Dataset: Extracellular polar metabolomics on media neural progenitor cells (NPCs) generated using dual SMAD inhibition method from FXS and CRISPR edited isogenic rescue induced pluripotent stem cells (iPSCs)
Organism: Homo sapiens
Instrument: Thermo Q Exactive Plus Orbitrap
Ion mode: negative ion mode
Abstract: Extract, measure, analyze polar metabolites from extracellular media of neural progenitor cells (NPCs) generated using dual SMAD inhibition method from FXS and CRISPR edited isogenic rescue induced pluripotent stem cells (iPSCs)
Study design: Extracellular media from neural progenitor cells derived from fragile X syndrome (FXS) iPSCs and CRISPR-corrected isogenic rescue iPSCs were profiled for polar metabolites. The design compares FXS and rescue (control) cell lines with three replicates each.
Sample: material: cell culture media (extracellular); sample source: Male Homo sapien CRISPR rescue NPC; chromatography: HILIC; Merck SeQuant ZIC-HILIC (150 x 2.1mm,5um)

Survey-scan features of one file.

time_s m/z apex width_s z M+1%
294 238.085 6.8e4 7 - -
295 140.071 1.3e5 47 - -
295 213.078 1.2e5 16 - -
295 147.055 1.1e5 49 - -
295 170.081 8.0e4 10 - -
295 197.057 6.6e4 6 - -
295 236.105 7.7e4 116 - -
297 164.082 1.6e5 30 - -
297 185.046 1.3e5 14 - -
297 217.073 8.9e4 11 - -
297 193.090 6.6e4 10 - -
297 158.126 5.9e4 7 - -
297 267.066 2.9e5 21 - -
297 295.082 1.6e5 20 1 14
298 292.140 2.3e5 19 - -
298 146.045 9.0e4 10 - -
298 121.003 7.7e4 14 - -
298 76.011 7.3e4 23 - -
298 176.071 7.0e4 6 - -
298 153.055 6.6e4 13 - -
298 137.986 6.2e4 6 - -
299 94.003 2.4e5 14 - -
301 120.065 5.1e5 106 - -
301 123.008 3.3e5 116 - -
301 127.938 1.5e5 13 - -
301 188.093 1.5e5 52 - -
301 74.992 1.4e5 57 - -
301 116.070 1.4e5 66 - -
301 136.990 1.3e5 19 - -
301 98.035 1.3e5 9 - -
301 176.082 1.2e5 14 - -
301 353.049 1.2e5 4 - -
301 220.101 9.8e4 12 - -
301 141.066 9.1e4 26 - -
301 154.061 8.3e4 7 - -
301 84.027 8.1e4 7 - -
301 171.077 8.1e4 7 - -
302 130.086 5.3e5 17 - -
302 251.107 3.9e5 13 - -
302 202.108 1.6e5 19 - -
302 137.939 1.5e5 118 - -
302 312.899 9.6e4 14 1 9
302 288.909 8.7e4 40 - -
302 425.073 7.3e4 13 - -
304 192.087 8.0e5 43 - -
304 96.976 6.7e5 46 - -
304 133.051 4.1e5 6 - -
304 294.888 1.4e5 15 - -
304 406.903 1.3e5 47 - -
304 195.905 9.7e4 10 - -
304 150.055 8.5e4 19 - -
305 135.030 5.7e5 17 - -
305 170.996 5.7e5 120 - -
305 208.934 3.2e5 47 - -
305 179.055 2.6e5 120 - -
305 160.061 2.4e5 16 - -
305 234.921 2.1e5 24 - -
305 311.902 1.3e5 17 - -
305 91.039 9.8e4 24 - -
305 170.081 8.9e4 11 - -
305 233.924 3.3e5 26 1 6
305 286.912 1.6e5 37 - -
307 174.954 6.2e5 19 - -
307 310.902 5.5e5 19 - -
307 152.001 4.6e5 34 - -
307 155.946 4.5e5 19 - -
307 169.097 3.4e5 116 - -
307 158.958 2.3e5 9 - -
307 135.043 2.3e5 127 - -
307 336.899 9.1e4 96 - -
307 352.858 7.5e4 4 - -
307 137.986 7.2e4 7 - -
307 253.067 6.3e4 10 - -
307 272.973 5.9e4 7 - -
308 270.976 6.0e5 9 - -
308 89.027 4.5e5 6 - -
308 156.943 2.8e5 20 - -
308 89.030 2.3e5 6 - -
308 89.050 2.3e5 6 - -
308 293.891 2.1e5 14 - -
308 370.869 1.7e5 19 - -
308 96.968 1.1e5 77 - -
308 287.990 9.5e4 9 - -
308 192.997 9.0e4 14 - -
308 485.134 8.3e4 89 - -
308 411.090 7.7e4 80 - -
308 90.029 7.7e4 6 - -
308 503.014 7.1e4 10 1 17
308 124.006 6.7e4 11 - -
308 288.986 3.3e5 10 - -
308 269.979 1.5e5 10 - -
310 133.051 6.6e5 7 - -
310 186.045 3.5e5 13 - -
310 253.032 2.3e5 19 - -
310 177.041 1.2e5 16 - -
310 105.018 1.2e5 125 - -
310 138.055 1.1e5 60 - -
310 179.034 1.0e5 13 - -
310 117.055 9.3e4 9 - -
310 139.039 9.1e4 33 - -
